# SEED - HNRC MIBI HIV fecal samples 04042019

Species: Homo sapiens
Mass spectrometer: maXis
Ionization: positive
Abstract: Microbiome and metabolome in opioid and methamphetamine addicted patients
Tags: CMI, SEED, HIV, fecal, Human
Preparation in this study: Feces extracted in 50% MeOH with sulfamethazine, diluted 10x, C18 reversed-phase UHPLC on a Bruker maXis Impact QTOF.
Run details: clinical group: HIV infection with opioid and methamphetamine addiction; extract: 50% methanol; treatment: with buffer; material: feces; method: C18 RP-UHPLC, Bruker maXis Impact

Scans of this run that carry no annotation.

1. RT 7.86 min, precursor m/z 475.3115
'122.0609': 2, '251.0528': 16, '252.0569': 2, '307.1157': 15, '308.1255': 2, '363.1812': 14, '364.1843': 2, '365.1837': 1, '405.3102': 1, '475.3130': 100

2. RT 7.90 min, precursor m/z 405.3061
'149.1367': 24, '293.1393': 39, '319.2015': 92, '320.2075': 29, '337.2110': 100, '338.2190': 40, '403.2537': 26

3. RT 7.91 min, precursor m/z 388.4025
'91.0572': 36, '284.3062': 4, '296.3378': 52, '297.3404': 12, '388.4022': 100

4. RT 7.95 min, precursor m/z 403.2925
'105.0731': 8, '293.1482': 11, '338.2124': 9, '401.3100': 35, '403.2920': 100

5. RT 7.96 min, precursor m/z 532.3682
'95.0905': 5, '120.9697': 90, '121.0694': 6, '142.0288': 6, '147.1207': 6, '149.1376': 6, '161.1375': 9, '164.0133': 100, '165.0949': 8, '177.1148': 5

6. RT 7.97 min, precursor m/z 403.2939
'105.0725': 1, '125.0229': 1, '321.2865': 1, '322.2901': 1, '337.2109': 1, '343.2710': 1, '378.2562': 1, '401.3092': 3, '401.4110': 2, '403.2930': 100

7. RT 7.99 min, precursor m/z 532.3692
'107.0910': 6, '119.0900': 14, '120.9695': 75, '135.1224': 12, '142.0312': 14, '149.0995': 9, '161.1346': 7, '164.0133': 100, '403.2493': 7, '403.2936': 12

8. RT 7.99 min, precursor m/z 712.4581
'89.0634': 4, '133.0914': 7, '332.1032': 2, '436.3551': 8, '668.9261': 2, '694.6082': 2, '696.6106': 6, '697.6334': 2, '709.4711': 4, '712.4564': 100

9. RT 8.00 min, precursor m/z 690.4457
'89.0642': 2, '133.0887': 4, '177.1165': 2, '403.2935': 1, '552.5533': 4, '554.3513': 1, '679.4587': 1, '687.4691': 1, '687.5932': 2, '690.4451': 100

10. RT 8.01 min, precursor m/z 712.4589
'84.0851': 4, '177.0974': 5, '379.2844': 5, '436.3542': 21, '668.4373': 7, '668.9307': 7, '696.6129': 11, '697.6134': 6, '710.5856': 4, '712.4604': 100

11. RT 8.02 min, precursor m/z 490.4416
'113.0638': 2, '135.1212': 3, '137.1006': 3, '165.0965': 100, '166.0997': 17, '167.1033': 2, '179.1102': 2, '185.1346': 2, '205.1276': 4

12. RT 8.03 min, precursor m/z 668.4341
'89.0633': 3, '133.0918': 4, '177.1083': 1, '213.0988': 1, '554.3614': 2, '608.4160': 1, '665.4577': 3, '665.9292': 1, '666.4507': 2, '668.4340': 100
